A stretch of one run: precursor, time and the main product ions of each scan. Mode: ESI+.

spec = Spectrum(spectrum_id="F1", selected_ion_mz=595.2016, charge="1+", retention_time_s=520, mz=np.array([174.8543, 184.0733, 272.0409, 297.0363, 353.7099, 457.1485, 477.5476, 542.3545, 552.8179, 578.9257]), intensity=np.array([0.21, 0.27, 0.23, 0.20, 0.22, 0.22, 1.00, 0.21, 0.24, 0.19]))

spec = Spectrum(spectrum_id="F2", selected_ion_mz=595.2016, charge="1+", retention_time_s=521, mz=np.array([435.2874, 476.5685, 477.5077, 479.3536, 504.3931, 509.7855, 522.4766, 534.3787, 535.3156, 536.4955, 537.4803, 538.3535, 539.4314, 549.4183, 550.6290, 559.2393, 562.6119, 563.4326, 576.5358, 577.5010, 578.4103, 586.1957]), intensity=np.array([0.09, 0.14, 0.35, 0.10, 0.11, 0.14, 0.09, 0.12, 0.34, 0.38, 0.43, 0.10, 0.11, 0.09, 0.11, 0.34, 0.20, 0.12, 0.63, 1.00, 0.12, 0.14]))

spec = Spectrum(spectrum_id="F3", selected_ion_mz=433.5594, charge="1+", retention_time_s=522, mz=np.array([114.0662, 133.0831, 133.1079]), intensity=np.array([0.05, 1.00, 0.21]))

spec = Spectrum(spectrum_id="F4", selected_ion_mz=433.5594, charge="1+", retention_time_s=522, mz=np.array([114.0816, 133.0736, 377.1180, 414.8349]), intensity=np.array([0.04, 1.00, 0.04, 0.05]))

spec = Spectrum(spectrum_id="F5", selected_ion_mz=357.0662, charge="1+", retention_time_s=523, mz=np.array([146.0925, 266.9990, 267.9995, 268.9962, 269.9780, 285.0095, 286.0098, 287.0067, 340.0384, 341.0363, 357.0676]), intensity=np.array([0.11, 0.22, 0.37, 0.42, 0.02, 0.24, 0.38, 0.44, 0.02, 0.03, 1.00]))

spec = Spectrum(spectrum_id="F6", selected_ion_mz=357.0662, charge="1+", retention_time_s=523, mz=np.array([133.0994, 146.1299, 266.9422, 267.9401, 269.0039, 270.9562, 285.0751, 286.0211, 286.9297, 339.2558, 340.1690, 341.0586, 357.0664]), intensity=np.array([0.05, 0.04, 0.38, 0.56, 1.00, 0.08, 0.05, 0.12, 0.21, 0.10, 0.04, 0.08, 0.30]))

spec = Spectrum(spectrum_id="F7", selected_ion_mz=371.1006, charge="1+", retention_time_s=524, mz=np.array([146.0925, 149.0449, 266.9992, 268.9783, 281.0513, 285.0098, 299.0625, 339.0401, 355.0703]), intensity=np.array([0.27, 0.05, 0.87, 0.05, 0.12, 0.89, 0.04, 0.04, 1.00]))

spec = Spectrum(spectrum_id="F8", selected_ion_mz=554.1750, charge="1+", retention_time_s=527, mz=np.array([223.0929, 235.1064, 268.1827, 269.2474, 299.3324, 327.0985, 353.7201, 371.0945, 372.3847, 402.2399, 418.4500, 469.7336, 491.7302, 494.7357, 496.2437, 519.1448, 522.2866, 535.4435, 536.4535, 537.2927]), intensity=np.array([0.04, 0.05, 0.06, 0.09, 0.05, 0.03, 0.05, 1.00, 0.05, 0.03, 0.03, 0.08, 0.05, 0.05, 0.03, 0.25, 0.04, 0.28, 0.23, 0.41]))

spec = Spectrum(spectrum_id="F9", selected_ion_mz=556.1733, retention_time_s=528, mz=np.array([226.9521, 283.1772, 313.1035, 316.2334, 371.0956, 372.2801, 373.1653, 383.3052, 455.3631, 492.5727, 493.5806, 495.1837, 496.3331, 498.4825, 501.1870, 511.3386, 537.3323, 538.4399, 539.3831, 540.3942, 547.4315, 548.1578]), intensity=np.array([0.04, 0.08, 1.00, 0.04, 0.06, 0.07, 0.19, 0.03, 0.03, 0.06, 0.14, 0.04, 0.17, 0.06, 0.31, 0.05, 0.09, 0.23, 0.50, 0.06, 0.05, 0.04]))

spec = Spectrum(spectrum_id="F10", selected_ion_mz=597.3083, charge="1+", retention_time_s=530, mz=np.array([164.9532, 219.2688, 331.3146, 340.2010, 379.4194, 387.1786, 455.1797, 477.3792, 493.5495, 512.4106, 537.3826, 539.0847, 559.4335, 561.4525, 565.4516, 566.7490, 578.6797, 579.5422, 580.4256, 581.1112, 587.5375, 590.0345]), intensity=np.array([0.07, 0.08, 0.05, 0.05, 0.05, 0.09, 1.00, 0.10, 0.06, 0.12, 0.18, 0.51, 0.08, 0.13, 0.08, 0.05, 0.22, 0.29, 0.12, 0.06, 0.08, 0.06]))

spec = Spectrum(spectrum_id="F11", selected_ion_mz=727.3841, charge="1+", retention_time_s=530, mz=np.array([379.4318, 427.3801, 428.4301, 586.9266, 641.7106, 642.4330, 651.4139, 655.9891, 667.4418, 668.7064, 669.4537, 683.3678, 691.3959, 696.7518, 700.4740, 701.6978, 708.8074, 709.6426, 710.5790, 717.2009, 718.4224, 719.0287]), intensity=np.array([0.16, 0.11, 0.08, 0.07, 0.07, 0.09, 0.08, 0.07, 0.24, 0.28, 1.00, 0.11, 0.25, 0.08, 0.07, 0.19, 0.13, 0.35, 0.22, 0.08, 0.12, 0.14]))

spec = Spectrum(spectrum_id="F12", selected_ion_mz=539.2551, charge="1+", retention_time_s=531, mz=np.array([131.0629, 159.0511, 175.0063, 231.0534, 253.1245, 483.1594]), intensity=np.array([0.05, 0.46, 0.17, 0.33, 0.16, 1.00]))

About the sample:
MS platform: LTQ Velos ETD
Method: lipidomics LC-MS/MS positive mode
Run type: pooled QC
Study: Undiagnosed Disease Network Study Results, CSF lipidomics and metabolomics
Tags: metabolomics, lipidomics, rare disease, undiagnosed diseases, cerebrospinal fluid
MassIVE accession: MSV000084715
